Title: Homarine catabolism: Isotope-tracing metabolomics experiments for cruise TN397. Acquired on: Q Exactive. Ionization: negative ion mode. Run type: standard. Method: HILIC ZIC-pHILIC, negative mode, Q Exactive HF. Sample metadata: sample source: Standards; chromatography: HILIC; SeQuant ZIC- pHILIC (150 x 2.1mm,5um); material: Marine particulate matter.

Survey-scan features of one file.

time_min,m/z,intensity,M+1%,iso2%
17.27,213.0892,6.3e4,-,-
17.27,108.0323,4.4e4,-,-
17.28,158.0353,7.1e4,-,-
17.28,158.0547,4.3e4,-,-
17.28,211.0735,4.2e4,-,-
17.32,85.0032,5.9e4,-,-
17.32,122.0238,4.2e4,-,-
17.33,107.0370,7.8e4,-,-
17.33,102.0550,7.8e4,-,-
17.33,177.0413,5.9e4,-,-
17.33,141.0297,5.9e4,-,-
17.33,93.0003,5.5e4,-,-
17.33,137.0711,4.8e4,-,-
17.33,168.0773,4.8e4,-,-
17.39,123.0302,5.5e4,-,-
17.39,83.0320,4.8e4,-,-
17.41,125.0711,6.0e4,-,-
17.41,135.0385,5.5e4,-,-
17.41,164.0571,4.4e4,-,-
17.42,117.0201,6.3e4,-,-
17.44,108.0557,1.6e5,-,-
17.44,61.0358,1.1e5,-,-
17.44,94.0399,6.4e4,-,-
17.44,96.0193,6.2e4,-,-
17.44,139.0616,5.5e4,-,-
17.44,141.0661,4.8e4,-,-
17.44,93.0196,4.3e4,-,-
17.48,105.0448,5.3e5,-,-
17.48,109.9410,4.4e4,-,-
17.50,93.0277,5.0e4,-,-
17.50,229.0845,4.7e4,-,-
17.50,118.0037,4.6e4,-,-
17.52,61.0175,4.9e5,-,-
17.52,214.0806,6.5e4,-,-
17.52,157.0114,5.5e4,-,-
17.52,91.0389,5.2e4,-,-
17.52,66.0166,4.9e4,-,-
17.52,227.1057,4.7e4,-,-
17.53,137.0541,5.5e4,-,-
17.53,132.0387,4.2e4,-,-
17.53,107.0605,4.1e4,-,-
17.55,149.9620,7.1e4,-,-
17.55,256.9470,5.4e4,-,-
17.55,115.0058,4.9e4,-,-
17.55,237.1246,4.6e4,-,-
17.58,112.9363,2.2e5,-,-
17.59,93.0003,5.8e4,-,-
17.61,61.0269,9.4e4,-,-
17.62,61.0366,6.7e4,-,-
17.62,136.0144,4.0e4,-,-
17.64,105.0448,5.2e5,-,-
17.64,78.9178,4.0e4,-,-
17.65,61.0045,4.7e4,-,-
17.67,208.9497,6.2e4,-,-
17.67,112.0030,5.2e4,-,-
17.68,61.0167,4.9e5,-,-
17.72,61.0271,7.9e4,-,-
17.72,127.0140,4.4e4,-,-
17.72,164.0653,4.4e4,-,-
17.72,89.9798,4.1e4,-,-
17.72,201.0891,3.9e4,-,-
17.72,164.9388,3.9e4,-,-
17.75,121.0510,4.7e5,-,-
17.75,119.0241,1.9e5,-,-
17.75,112.0142,5.9e4,-,-
17.75,213.0891,5.7e4,-,-
17.75,165.0411,5.2e4,-,-
17.75,172.0511,4.5e4,-,-
17.75,239.1059,4.2e4,-,-
17.75,123.0668,3.9e4,-,-
17.76,118.0401,5.1e5,8,-
17.76,130.0402,4.7e5,-,-
17.76,93.0083,4.0e5,-,-
17.76,115.0755,2.7e5,-,-
17.76,190.0731,1.4e5,-,-
17.76,162.0779,9.2e4,-,-
17.76,225.0894,8.7e4,-,-
17.76,230.1048,6.5e4,-,-
17.76,214.0808,6.3e4,-,-
17.76,203.0572,5.8e4,-,-
17.76,123.0303,5.7e4,-,-
17.76,241.0845,5.5e4,-,-
17.76,199.0736,4.9e4,-,-
17.76,170.0467,4.8e4,-,-
17.76,218.1049,3.9e4,-,-
17.78,155.0356,6.9e4,-,-
17.78,176.0825,6.0e4,-,-
17.78,188.0938,4.7e4,-,-
17.78,99.0077,4.5e4,-,-
17.79,213.0885,4.6e4,-,-
17.81,95.0240,5.2e5,-,-
17.81,196.0626,7.1e4,-,-
17.81,117.0200,6.8e4,-,-
17.81,85.0032,5.8e4,-,-
17.81,207.0885,5.6e4,-,-
17.81,122.0714,4.7e4,-,-
17.81,192.0776,4.6e4,-,-
17.81,135.0384,4.2e4,-,-
17.81,155.0455,4.1e4,-,-
17.81,144.0195,3.8e4,-,-
17.82,199.0621,6.3e4,-,-
17.82,211.0735,4.2e4,-,-
17.82,119.0479,3.8e4,-,-
17.88,108.0445,5.2e4,-,-
17.92,156.9424,4.9e4,-,-
17.93,61.0270,1.0e5,-,-
17.93,61.0365,7.2e4,-,-
17.93,171.1384,5.1e4,-,-
17.93,61.0106,5.0e4,-,-
17.93,146.0464,4.6e4,-,-
17.93,82.0481,3.8e4,-,-
17.93,123.5870,3.8e4,-,-
17.95,101.0234,4.9e5,-,-
17.95,222.9299,4.3e4,-,-
17.99,131.0435,5.1e4,-,-
18.01,148.9611,3.1e5,-,-
18.04,135.9818,3.8e4,-,-
18.07,86.0236,4.8e5,-,-
18.07,138.0301,1.5e5,-,-
18.07,168.0409,6.4e4,-,-
18.07,93.0277,6.1e4,-,-
18.07,167.0568,5.9e4,-,-
18.07,208.9497,5.5e4,-,-
18.07,112.0506,4.7e4,-,-
18.07,272.9247,4.5e4,-,-
18.07,108.0323,4.1e4,-,-
18.09,105.0448,5.2e5,-,-
18.09,61.0366,5.7e4,-,-
18.10,218.0683,3.9e4,-,-
18.12,137.0541,8.1e4,-,-
18.12,211.0735,5.7e4,-,-
18.12,135.0384,4.0e4,-,-
18.12,242.1048,3.9e4,-,-
18.13,68.0243,4.0e4,-,-
18.15,88.0393,4.4e4,-,-
18.16,230.1048,4.9e4,-,-
18.19,115.0058,5.7e4,-,-
18.19,114.0551,5.2e4,-,-
18.21,61.0269,8.4e4,-,-
18.21,119.0479,4.2e4,-,-
18.22,200.0939,7.9e4,-,-
18.26,101.0234,4.6e5,-,-
18.26,61.0359,7.0e4,-,-
18.26,93.0003,4.8e4,-,-
18.30,144.0559,1.9e5,-,-
18.30,121.0591,6.0e4,-,-
18.30,227.1060,4.6e4,-,-
18.32,135.0667,8.9e4,-,-
18.32,61.0271,8.7e4,-,-
18.32,156.0560,8.4e4,-,-
18.32,66.0166,5.7e4,-,-
18.32,131.0435,5.6e4,-,-
18.32,229.0845,4.7e4,-,-
18.32,243.1001,4.4e4,-,-
18.33,141.0297,6.8e4,-,-
18.33,147.0556,6.2e4,-,-
18.33,124.0588,3.8e4,-,-
18.35,192.9721,1.2e5,-,-
18.35,85.0032,5.5e4,-,-
18.35,132.0388,4.4e4,-,-
18.36,157.0513,4.0e5,-,-
18.36,125.0711,4.4e4,-,-
18.36,125.0541,4.2e4,-,-
18.36,151.0699,4.0e4,-,-
18.38,61.0016,2.2e5,-,-
18.38,158.0717,6.9e4,-,-
18.38,149.0542,6.2e4,-,-
18.38,108.0323,4.4e4,-,-
18.39,61.0175,4.1e5,-,-
18.43,96.9687,2.7e5,-,-
18.43,61.0358,1.0e5,-,-
18.43,176.0574,8.0e4,-,-
18.43,185.0464,4.9e4,-,-
18.43,218.0681,4.8e4,-,-
18.43,134.0463,4.5e4,-,-
18.43,141.0661,3.9e4,-,-
18.44,121.0510,4.4e5,-,-
18.44,119.0354,6.6e4,-,-
18.44,78.9178,6.0e4,-,-
18.44,170.0468,4.9e4,-,-
18.46,213.0892,6.5e4,-,-
18.47,115.0139,8.6e4,-,-
18.47,122.0714,5.1e4,-,-
18.47,207.9531,5.0e4,-,-
18.47,136.0143,4.5e4,-,-
18.47,171.1385,3.9e4,-,-
18.49,86.0236,5.0e5,-,-
18.49,123.0554,4.5e5,-,-
18.49,107.0241,4.3e5,-,-
18.49,108.0193,3.7e5,-,-
18.49,98.0237,3.4e5,-,-
18.49,111.0190,2.5e5,-,-
18.49,134.0715,1.5e5,-,-
18.49,137.0460,1.0e5,-,-
18.49,199.0735,6.0e4,-,-
18.49,180.0774,5.7e4,-,-
18.49,164.0652,5.3e4,-,-
18.49,102.0187,4.9e4,-,-
18.49,137.0711,4.8e4,-,-
18.49,69.0163,4.7e4,-,-
18.49,164.0571,4.0e4,-,-
18.50,155.0456,6.4e4,-,-
18.50,80.9157,5.7e4,-,-
18.50,203.0572,5.0e4,-,-
18.50,88.0393,4.1e4,-,-
18.52,190.9745,2.6e5,-,-
18.52,61.0270,9.9e4,-,-
18.52,203.0936,6.5e4,-,-
18.52,99.0077,6.1e4,-,-
18.52,157.0115,5.5e4,-,-
18.52,109.0033,4.3e4,-,-
18.53,68.0243,5.5e4,-,-
18.53,165.0411,5.0e4,-,-
18.55,168.0409,4.4e4,-,-
18.55,126.0187,3.8e4,-,-
18.56,61.0175,3.5e5,-,-
18.56,61.0020,2.2e5,-,-
18.56,61.0367,6.0e4,-,-
18.56,125.0711,5.1e4,-,-
18.58,91.0389,4.6e4,-,-
18.64,132.0387,6.1e4,-,-
18.64,108.0323,3.8e4,-,-
18.66,124.0396,4.1e4,-,-
18.67,85.0032,6.4e4,-,-
18.67,123.0384,5.3e4,-,-
18.67,167.0569,4.4e4,-,-
18.69,239.1057,4.1e4,-,-
18.70,61.0051,4.9e4,-,-
18.73,158.0465,1.0e5,-,-
18.73,182.0466,3.8e4,-,-
18.75,141.0297,5.7e4,-,-
18.75,213.0736,5.5e4,-,-
18.75,139.0617,4.5e4,-,-
18.77,138.9313,1.8e5,-,-
18.77,100.9981,3.8e4,-,-
18.80,158.9247,4.2e5,-,-
18.81,146.9202,4.0e4,-,-
18.83,78.9579,1.3e5,-,-
18.83,260.8616,8.1e4,-,-
18.84,76.9902,4.6e5,-,-
18.84,123.0554,4.5e5,-,-
18.84,97.0397,4.3e5,-,-
18.84,200.0575,7.6e4,-,-
18.84,213.0888,6.7e4,-,-
18.84,118.0037,6.4e4,-,-
18.84,196.0625,6.1e4,-,-
18.84,108.0323,5.8e4,-,-
18.84,188.0937,5.4e4,-,-
18.84,127.0140,5.2e4,-,-
18.84,126.0187,4.9e4,-,-
18.84,217.0729,4.6e4,-,-
18.84,241.0845,4.4e4,-,-
18.84,240.8963,4.4e4,-,-
18.84,211.0736,4.2e4,-,-
18.84,102.0187,3.9e4,-,-
18.86,168.0411,4.7e4,-,-
18.89,177.0412,5.3e4,-,-
18.89,227.1052,4.8e4,-,-
18.89,93.0003,4.0e4,-,-
18.90,61.0269,8.7e4,-,-
18.90,61.0043,8.1e4,-,-
18.90,172.0511,5.7e4,-,-
18.90,205.1595,5.0e4,-,-
18.90,132.0388,4.7e4,-,-
18.90,61.0090,4.3e4,-,-
18.92,61.0016,2.1e5,-,-
18.94,68.0243,6.7e4,-,-
18.94,171.1385,4.3e4,-,-
18.97,82.9599,5.5e4,-,-
18.98,112.0142,8.0e4,-,-
19.01,86.0236,5.2e5,-,-
19.01,118.0401,4.7e5,-,-
19.01,61.0175,3.0e5,-,-
19.01,149.0461,2.4e5,-,-
19.01,138.0301,1.4e5,-,-
19.01,61.0367,7.6e4,-,-
19.01,93.0196,7.2e4,-,-
19.01,153.0298,5.1e4,-,-
19.03,89.0134,2.2e5,-,-
19.03,114.0551,4.7e4,-,-
19.03,139.0616,4.6e4,-,-
19.04,99.0077,3.9e4,-,-
19.06,218.0682,5.6e4,-,-
19.07,137.0712,4.4e4,-,-
19.07,122.0238,4.2e4,-,-
19.07,171.1385,4.2e4,-,-
19.11,199.0736,5.1e4,-,-
19.14,61.0358,1.2e5,-,-
19.14,96.0444,8.4e4,-,-
19.14,232.0841,5.6e4,-,-
19.14,131.0435,4.9e4,-,-
19.14,121.0591,4.9e4,-,-
19.14,80.0243,4.5e4,-,-
19.15,61.0269,7.6e4,-,-
19.15,83.0320,4.1e4,-,-
19.17,69.0163,3.8e4,-,-
19.20,107.0370,8.1e4,-,-
19.20,93.0277,7.8e4,-,-
19.20,141.0661,6.2e4,-,-
19.20,227.1056,5.1e4,-,-
19.20,170.0466,4.7e4,-,-
19.20,213.0890,3.9e4,-,-
19.21,123.0303,6.0e4,-,-
19.23,66.0166,4.6e4,-,-
19.24,76.9869,5.2e5,-,-
19.24,134.9810,2.2e5,-,-
19.24,125.0711,5.2e4,-,-
19.24,89.9798,4.7e4,-,-
19.24,153.0662,4.3e4,-,-
19.24,207.9532,3.8e4,-,-
19.26,135.9442,3.6e5,-,-
19.26,74.0236,3.6e5,-,-
19.26,230.1048,6.1e4,-,-
19.26,255.1002,4.9e4,-,-
19.26,171.1385,4.3e4,-,-
19.26,156.0408,4.2e4,-,-
19.31,168.0773,5.1e4,-,-
19.32,241.0845,4.9e4,-,-
19.32,203.0574,4.3e4,-,-
19.32,118.9412,4.3e4,-,-
19.32,149.0826,4.1e4,-,-
19.34,123.0554,4.6e5,-,-
19.34,93.0195,5.3e4,-,-
19.34,272.9247,5.0e4,-,-
19.34,157.0115,4.9e4,-,-
19.34,108.0323,4.1e4,-,-
19.35,61.9982,1.4e5,-,-
19.37,134.0544,3.8e4,-,-
19.38,117.0199,1.0e5,-,-
19.38,147.0557,6.9e4,-,-
19.38,155.0356,5.7e4,-,-
19.38,61.0096,4.4e4,-,-
19.41,213.0891,5.6e4,-,-
19.45,93.0003,4.8e4,-,-
19.45,193.9728,4.2e4,-,-
19.46,219.0887,4.4e4,-,-
19.48,176.0825,6.9e4,-,-
19.48,78.9178,5.1e4,-,-
19.49,61.0273,9.2e4,-,-
19.51,61.9695,5.0e4,-,-
19.51,180.0775,4.8e4,-,-
19.52,283.2648,5.5e4,-,-
19.52,263.9122,5.4e4,-,-
19.52,214.0795,5.4e4,-,-
19.55,94.0399,7.2e4,-,-
19.55,151.0699,4.0e4,-,-
19.57,96.0080,1.8e5,-,-
19.57,66.0166,6.4e4,-,-
19.57,135.0384,5.6e4,-,-
19.57,141.0297,5.6e4,-,-
19.57,125.0711,5.1e4,-,-
19.57,96.0318,4.7e4,-,-
19.57,220.0838,4.5e4,-,-
19.57,226.0735,4.4e4,-,-
19.57,176.0654,4.3e4,-,-
19.57,185.0465,4.3e4,-,-
19.57,126.0186,4.3e4,-,-
19.57,127.0141,4.2e4,-,-
19.57,255.1002,3.9e4,-,-
19.57,112.0030,3.9e4,-,-
19.60,96.9590,2.0e5,-,-
19.60,256.9470,5.4e4,-,-
19.60,229.0846,4.0e4,-,-
19.62,83.0321,4.1e4,-,-
19.63,167.0569,4.7e4,-,-
19.63,243.1001,4.7e4,-,-
19.63,111.9365,4.6e4,-,-
19.63,199.0736,4.0e4,-,-
19.65,126.0300,7.5e4,-,-
19.65,227.1053,6.4e4,-,-
19.69,86.0236,4.7e5,-,-
19.69,109.0033,5.2e4,-,-
19.69,136.0143,5.0e4,-,-
19.69,112.0507,4.5e4,-,-
19.69,240.0894,4.2e4,-,-
19.71,137.9397,2.3e5,-,-
19.72,164.0652,5.3e4,-,-
19.74,61.0270,7.6e4,-,-
19.74,117.9277,5.0e4,-,-
19.74,68.0243,4.7e4,-,-
19.74,211.0736,4.0e4,-,-
19.76,135.9443,5.2e5,-,-
19.76,165.0410,6.6e4,-,-
19.76,168.0409,4.7e4,-,-
19.77,99.0189,3.5e5,-,-
19.77,134.9810,2.3e5,-,-
19.77,100.0030,9.1e4,-,-
19.77,203.0935,6.1e4,-,-
19.77,155.0455,4.6e4,-,-
19.77,96.0318,4.0e4,-,-
19.79,144.0195,5.2e4,-,-
19.79,127.0140,5.2e4,-,-
19.80,146.0463,5.1e4,-,-
19.80,170.0467,4.9e4,-,-
19.80,220.0840,4.7e4,-,-
19.82,169.0514,6.9e4,-,-
19.82,61.0091,4.3e4,-,-
19.82,135.0384,3.9e4,-,-
19.85,199.0734,5.4e4,-,-
19.85,178.0729,5.3e4,-,-
